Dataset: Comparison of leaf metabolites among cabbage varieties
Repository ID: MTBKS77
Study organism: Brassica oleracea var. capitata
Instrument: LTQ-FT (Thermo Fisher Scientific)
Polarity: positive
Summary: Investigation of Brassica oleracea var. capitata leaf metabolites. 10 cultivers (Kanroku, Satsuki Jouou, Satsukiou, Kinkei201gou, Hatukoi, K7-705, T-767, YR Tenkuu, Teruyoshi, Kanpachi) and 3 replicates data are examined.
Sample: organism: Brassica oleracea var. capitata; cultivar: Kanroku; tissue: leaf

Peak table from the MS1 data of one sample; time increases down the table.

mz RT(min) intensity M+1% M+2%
811.878 32.66 6.5e3 - -
249.206 32.69 1.6e4 - -
1146.753 32.69 1.2e4 - -
850.544 32.69 1.2e4 - -
470.342 32.69 5.9e3 - -
728.364 32.69 5.3e3 - -
224.185 32.73 1.7e4 - -
1020.495 32.73 1.3e4 - -
1124.599 32.73 9.2e3 - -
1101.763 32.73 7.9e3 - -
1120.651 32.76 1.0e4 - -
726.376 32.86 8.8e3 - -
249.206 32.89 2.3e4 - -
308.000 32.89 1.5e4 - -
811.440 32.89 6.6e3 - -
708.465 32.92 9.2e3 - -
1118.646 32.99 2.6e4 - -
241.074 32.99 1.4e4 - -
844.458 32.99 1.1e4 - -
324.207 32.99 1.0e4 - -
381.035 33.02 3.1e4 - -
727.329 33.02 7.1e3 - -
382.029 33.05 2.4e4 - -
726.507 33.05 1.1e4 - -
377.046 33.05 9.5e3 - -
811.902 33.05 9.2e3 - -
810.954 33.05 8.6e3 - -
470.356 33.08 4.2e4 - -
380.039 33.08 1.7e4 - -
236.185 33.12 1.3e4 - -
728.365 33.18 9.2e3 - -
818.914 33.24 2.1e4 - -
610.305 33.24 1.1e4 - -
811.876 33.24 1.1e4 - -
376.021 33.24 6.9e3 - -
609.234 33.24 6.8e3 - -
381.035 33.28 3.3e4 - -
382.029 33.28 2.2e4 - -
308.000 33.28 1.9e4 - -
1139.571 33.28 6.8e3 - -
541.281 33.31 2.6e4 - -
625.275 33.31 2.4e4 - -
223.469 33.31 1.4e4 - -
235.185 33.31 5.7e3 - -
469.348 33.34 1.3e4 - -
199.029 33.34 6.7e3 - -
811.401 33.37 3.4e4 - -
1120.650 33.37 8.8e3 - -
693.448 33.40 1.0e4 - -
540.927 33.40 9.2e3 - -
818.412 33.44 2.2e4 - -
611.263 33.44 7.1e3 - -
811.439 33.44 6.3e3 - -
382.029 33.47 2.4e4 - -
551.853 33.47 2.1e4 - -
540.604 33.47 1.3e4 - -
1118.794 33.47 7.8e3 - -
378.017 33.47 7.6e3 - -
1118.764 33.50 1.3e4 58 -
1126.686 33.53 1.3e4 - -
1101.734 33.53 1.1e4 - -
612.208 33.60 2.2e4 - -
726.345 33.60 1.5e4 - -
811.901 33.60 1.1e4 - -
725.494 33.60 1.1e4 - -
1121.730 33.63 2.3e4 - -
843.453 33.63 1.6e4 - -
480.157 33.63 6.5e3 - -
495.114 33.66 1.8e4 - -
249.206 33.66 1.7e4 - -
610.211 33.66 1.5e4 - -
726.377 33.66 8.2e3 - -
316.282 33.69 3.2e4 - -
316.278 33.69 3.0e4 - -
316.288 33.69 1.8e4 - -
309.997 33.69 1.4e4 - -
727.328 33.69 1.1e4 - -
198.185 33.72 9.5e3 - -
1123.718 33.72 8.4e3 - -
1140.572 33.72 6.9e3 - -
381.035 33.75 3.0e4 - -
641.270 33.85 1.6e4 - -
495.114 33.88 1.9e4 - -
380.038 33.88 1.6e4 - -
810.938 33.91 1.4e4 - -
235.173 33.91 9.3e3 - -
308.000 33.95 1.8e4 - -
728.365 33.95 1.6e4 - -
241.074 33.98 1.1e4 - -
1119.766 33.98 9.8e3 - -
611.277 33.98 6.7e3 - -
493.117 34.01 1.7e4 - -
249.206 34.01 1.4e4 - -
608.267 34.01 1.1e4 - -
611.262 34.01 7.9e3 - -
541.281 34.04 3.0e4 - -
695.465 34.04 9.4e3 - -
609.302 34.07 2.8e4 - -
382.029 34.07 1.9e4 - -
308.000 34.07 1.8e4 - -
559.341 34.07 1.0e4 - -
540.624 34.07 7.8e3 - -
249.206 34.11 1.8e4 - -
224.185 34.11 1.7e4 - -
315.093 34.14 1.7e4 - -
810.453 34.14 1.2e4 - -
142.097 34.14 1.1e4 - -
640.285 34.17 8.8e3 - -
463.130 34.17 5.7e3 - -
1119.649 34.20 1.7e4 - -
379.043 34.20 1.1e4 - -
235.186 34.20 8.2e3 - -
726.377 34.20 6.7e3 - -
266.232 34.23 4.3e4 - -
725.493 34.23 1.1e4 - -
609.235 34.23 5.9e3 - -
610.273 34.27 2.3e4 - -
1004.500 34.27 1.3e4 - -
1101.764 34.27 7.8e3 - -
382.029 34.30 2.9e4 - -
1146.754 34.30 1.1e4 - -
469.347 34.30 1.0e4 - -
811.442 34.30 7.6e3 - -
1104.704 34.33 1.1e4 - -
579.270 34.37 9.3e3 - -
609.291 34.40 4.7e4 - -
377.032 34.43 1.6e4 - -
1123.720 34.43 5.4e3 - -
540.927 34.53 6.3e3 - -
811.877 34.56 8.5e3 - -
926.468 34.59 3.9e4 39 -
608.267 34.59 1.3e4 - -
812.419 34.62 1.5e4 - -
541.280 34.65 2.8e4 - -
382.029 34.65 2.7e4 - -
931.429 34.68 3.4e4 65 -
249.206 34.68 1.7e4 - -
726.343 34.68 9.8e3 - -
228.195 34.72 1.5e4 - -
1123.718 34.72 1.5e4 - -
223.475 34.72 8.3e3 - -
235.173 34.72 7.8e3 - -
380.037 34.75 1.8e4 - -
708.467 34.75 1.7e4 - -
1141.656 34.75 1.6e4 - -
834.407 34.75 1.1e4 - -
609.234 34.75 7.6e3 - -
470.343 34.75 4.6e3 - -
810.453 34.78 1.0e4 - -
381.035 34.81 3.8e4 - -
241.074 34.81 1.2e4 - -
1120.663 34.81 6.1e3 - -
228.196 34.84 4.3e4 - -
612.290 34.84 1.3e4 - -
469.339 34.84 9.6e3 - -
318.297 34.87 4.1e4 - -
318.293 34.87 3.3e4 - -
377.046 34.87 1.0e4 - -
611.300 34.87 5.7e3 - -
309.997 34.90 2.1e4 - -
811.903 34.90 1.9e4 - -
223.469 34.90 1.1e4 - -
640.286 34.94 1.1e4 - -
379.044 34.94 6.9e3 - -
266.232 34.97 3.5e4 - -
632.364 34.97 1.9e4 - -
597.326 34.97 1.4e4 - -
693.448 34.97 1.3e4 - -
1102.620 34.97 1.2e4 - -
308.000 35.00 1.8e4 - -
579.270 35.00 8.0e3 - -
811.401 35.03 2.8e4 - -
1121.730 35.03 1.6e4 - -
850.544 35.06 1.9e4 - -
726.377 35.06 8.7e3 - -
495.114 35.09 2.1e4 - -
249.206 35.09 1.1e4 - -
224.185 35.13 1.2e4 - -
198.185 35.13 8.7e3 - -
1119.765 35.16 8.4e3 - -
381.035 35.19 3.0e4 - -
609.235 35.19 7.7e3 - -
1104.704 35.22 1.4e4 - -
671.465 35.22 8.0e3 - -
1101.764 35.22 7.6e3 - -
379.044 35.26 8.8e3 - -
726.390 35.26 7.3e3 - -
609.315 35.26 6.5e3 - -
1146.754 35.29 1.2e4 - -
469.347 35.29 1.0e4 - -
810.955 35.29 9.5e3 - -
239.212 35.29 7.1e3 - -
541.613 35.32 1.3e4 - -
1141.657 35.35 1.3e4 - -
818.914 35.39 2.0e4 - -
954.499 35.39 1.1e4 - -
381.035 35.45 3.7e4 - -
608.267 35.45 1.1e4 - -
1118.793 35.45 1.0e4 - -
612.289 35.48 1.1e4 - -
